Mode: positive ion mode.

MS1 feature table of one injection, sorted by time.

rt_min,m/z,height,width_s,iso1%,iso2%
7.65,185.937,1.8e1,8,-,-
7.65,155.011,1.2e1,22,-,-
7.65,301.874,1.2e1,15,-,-
7.67,100.965,2.4e1,8,-,-
7.67,158.011,1.7e1,31,-,-
7.67,306.904,1.3e1,11,-,-
7.67,409.006,6.4e0,8,-,-
7.67,100.618,4.1e0,13,-,-
7.69,178.998,1.6e1,12,-,-
7.69,147.937,1.2e1,16,-,-
7.69,144.969,9.0e0,6,-,-
7.69,245.890,8.1e0,7,-,-
7.69,103.969,7.1e0,10,-,-
7.70,119.965,1.7e1,30,-,-
7.70,109.974,1.6e1,21,-,-
7.70,117.938,1.5e1,23,-,-
7.70,161.979,8.1e0,10,-,-
7.70,174.969,8.1e0,9,-,-
7.70,202.436,6.1e0,19,-,-
7.74,147.964,9.4e0,11,-,-
7.74,106.913,6.1e0,8,-,-
7.74,377.867,6.1e0,9,-,-
7.74,133.939,4.1e0,9,-,-
7.75,153.136,9.1e0,22,-,-
7.75,223.075,7.1e0,12,-,-
7.75,252.868,7.1e0,9,-,-
7.75,171.153,6.1e0,12,-,-
7.75,101.942,4.2e0,4,-,-
7.77,445.787,6.1e0,9,-,-
7.79,184.934,2.2e1,16,-,-
7.79,241.895,1.9e1,12,-,-
7.79,149.027,6.5e0,13,-,-
7.79,109.517,6.1e0,6,-,-
7.80,243.894,2.0e1,9,-,-
7.80,121.962,6.1e0,15,-,-
7.80,110.960,5.1e0,6,-,-
7.82,267.908,1.9e1,11,-,-
7.82,110.983,1.1e1,8,-,-
7.82,149.992,6.1e0,9,-,-
7.82,101.101,3.5e0,8,-,-
7.86,253.871,7.1e0,12,-,-
7.86,100.301,4.1e0,12,-,-
7.86,188.433,3.0e0,7,-,-
7.89,243.898,2.1e1,16,-,-
7.89,153.967,9.6e0,5,-,-
7.89,236.951,7.1e0,10,-,-
7.89,179.073,7.1e0,8,-,-
7.91,179.000,2.2e1,33,-,-
7.91,281.067,1.2e1,12,-,-
7.91,126.974,1.1e1,18,-,-
7.91,252.868,8.1e0,10,-,-
7.91,171.161,5.1e0,9,-,-
7.91,106.909,4.1e0,8,-,-
7.92,118.968,1.3e1,16,-,-
7.94,391.307,1.0e1,19,-,-
7.94,223.995,9.1e0,4,-,-
7.94,211.439,6.1e0,10,-,-
7.99,189.938,1.8e1,19,-,-
7.99,184.936,1.5e1,5,-,-
7.99,153.137,1.0e1,6,-,-
8.01,128.037,6.1e0,8,-,-
8.01,155.976,5.9e0,6,-,-
8.01,101.097,4.3e0,7,-,-
8.01,172.996,4.1e0,8,-,-
8.04,241.902,1.5e1,15,-,-
8.04,117.936,9.8e0,10,-,-
8.04,102.017,6.1e0,7,-,-
8.06,184.933,1.8e1,6,-,-
8.06,245.892,1.7e1,9,-,-
8.06,144.969,1.1e1,7,-,-
8.06,102.013,9.1e0,12,-,-
8.06,101.068,5.1e0,9,-,-
8.06,106.523,4.1e0,8,-,-
8.08,482.242,1.4e1,12,-,-
8.08,447.212,1.3e1,6,-,-
8.08,297.103,1.3e1,5,-,-
8.09,102.513,1.2e1,16,-,-
8.09,250.877,9.1e0,24,-,-
8.09,153.138,8.6e0,8,-,-
8.11,112.024,2.0e1,15,-,-
8.11,284.926,8.1e0,5,-,-
8.11,302.857,7.1e0,10,-,-
8.11,112.523,6.1e0,13,-,-
8.13,109.975,1.5e1,30,-,-
8.13,149.037,4.4e0,9,-,-
8.14,158.009,2.0e1,13,-,-
8.14,260.900,1.4e1,9,-,-
8.14,183.932,1.2e1,4,-,-
8.14,298.866,1.2e1,6,-,-
8.14,171.161,1.1e1,5,-,-
8.14,128.039,8.1e0,11,-,-
8.16,116.974,1.7e1,12,-,-
8.18,112.965,2.2e1,17,-,-
8.18,241.896,1.6e1,16,-,-
8.18,126.971,1.3e1,6,-,-
8.20,252.878,1.0e1,5,-,-
8.20,111.522,9.6e0,7,-,-
8.20,111.986,6.1e0,7,-,-
8.21,244.897,8.1e0,7,-,-
8.23,114.975,2.3e1,28,-,-
8.25,185.995,1.3e1,18,-,-
8.26,109.516,4.1e0,17,-,-
8.26,100.255,3.7e0,10,-,-
8.28,130.973,2.3e1,21,-,-
8.28,211.439,8.1e0,6,-,-
8.31,300.880,9.1e0,10,-,-
8.31,149.037,9.1e0,6,-,-
8.33,298.876,1.4e1,16,-,-
8.33,281.064,1.3e1,12,-,-
8.33,161.981,8.1e0,4,-,-
8.33,295.899,6.1e0,6,-,-
8.35,128.957,2.3e1,27,-,-
8.35,108.520,1.4e1,7,-,-
8.35,153.963,1.4e1,9,-,-
8.35,103.969,1.0e1,7,-,-
8.35,252.858,9.1e0,11,-,-
8.37,211.177,1.3e1,11,-,-
8.38,193.173,1.1e1,6,-,-
8.38,175.162,8.1e0,9,-,-
8.40,143.001,1.7e1,8,-,-
8.40,101.074,9.1e0,9,-,-
8.40,179.078,8.1e0,8,-,-
8.40,113.022,4.1e0,7,-,-
8.42,144.973,1.0e1,16,-,-
8.43,184.938,1.6e1,17,-,-
8.45,102.512,1.2e1,11,-,-
8.47,181.130,2.1e1,12,-,-
8.47,297.102,1.6e1,20,-,-
8.47,259.867,1.1e1,7,-,-
8.47,156.976,7.7e0,10,-,-
8.48,153.966,1.1e1,7,-,-
8.50,171.149,5.1e0,9,-,-
8.50,101.167,3.0e0,6,-,-
8.52,243.894,2.2e1,16,-,-
8.52,126.974,1.7e1,8,-,-
8.52,161.973,9.1e0,16,-,-
8.55,114.973,1.8e1,5,-,-
8.55,159.976,1.2e1,11,-,-
8.55,102.969,8.7e0,9,-,-
8.59,111.526,1.2e1,17,-,-
8.59,185.998,1.0e1,9,-,-
8.59,112.520,7.1e0,6,-,-
8.59,109.521,6.1e0,9,-,-
8.60,119.962,1.9e1,22,-,-
8.60,145.933,1.5e1,13,-,-
8.60,153.968,1.5e1,12,-,-
8.62,124.964,1.4e1,9,-,-
8.62,224.003,6.1e0,11,-,-
8.66,182.975,2.1e1,20,-,-
8.67,143.000,2.0e1,15,-,-
8.67,260.897,9.1e0,8,-,-
8.67,329.858,6.1e0,7,-,-
8.71,153.132,1.0e1,22,-,-
8.71,135.937,7.9e0,7,-,-
8.71,166.962,3.0e0,13,-,-
8.72,128.039,9.1e0,11,-,-
8.72,252.872,9.1e0,8,-,-
8.72,250.875,8.6e0,8,-,-
8.74,184.932,1.8e1,14,-,-
8.74,124.969,1.4e1,9,-,-
8.76,299.899,5.1e0,8,-,-
8.77,103.966,8.1e0,5,-,-
8.77,112.523,7.1e0,19,-,-
8.77,266.900,5.1e0,6,-,-
8.79,111.980,1.0e1,5,-,-
8.81,102.514,1.3e1,16,-,-
8.81,179.076,7.1e0,10,-,-
8.81,363.800,5.1e0,14,-,-
8.83,114.974,2.1e1,10,-,-
8.83,101.102,5.1e0,9,-,-
8.84,128.962,2.1e1,13,-,-
8.84,147.949,1.7e1,14,-,-
8.84,256.867,7.9e0,8,-,-
8.86,153.966,1.5e1,7,-,-
8.86,284.921,8.1e0,10,-,-
8.88,144.968,9.1e0,17,-,-
8.89,161.976,7.1e0,26,-,-
8.89,100.120,6.1e0,8,-,-
8.91,108.966,1.7e1,10,-,-
8.91,267.912,1.4e1,16,-,-
8.91,159.979,9.1e0,9,-,-
8.91,174.962,5.1e0,7,-,-
8.94,130.972,1.8e1,32,-,-
8.94,118.968,1.3e1,8,-,-
8.96,100.959,1.8e1,12,-,-
8.96,159.973,1.2e1,7,-,-
8.96,298.874,1.1e1,17,-,-
8.96,153.139,9.1e0,16,-,-
8.96,133.944,5.4e0,9,-,-
8.98,100.964,1.7e1,24,-,-
8.98,128.036,8.1e0,7,-,-
9.00,141.995,2.0e1,11,-,-
9.00,145.938,1.6e1,7,-,-
9.00,111.975,8.1e0,10,-,-
9.01,153.968,1.6e1,6,-,-
9.01,313.918,1.0e1,10,-,-
9.03,114.971,2.2e1,8,-,-
9.03,184.935,2.2e1,26,-,-
9.03,128.958,1.9e1,13,-,-
9.05,102.511,1.4e1,21,-,-
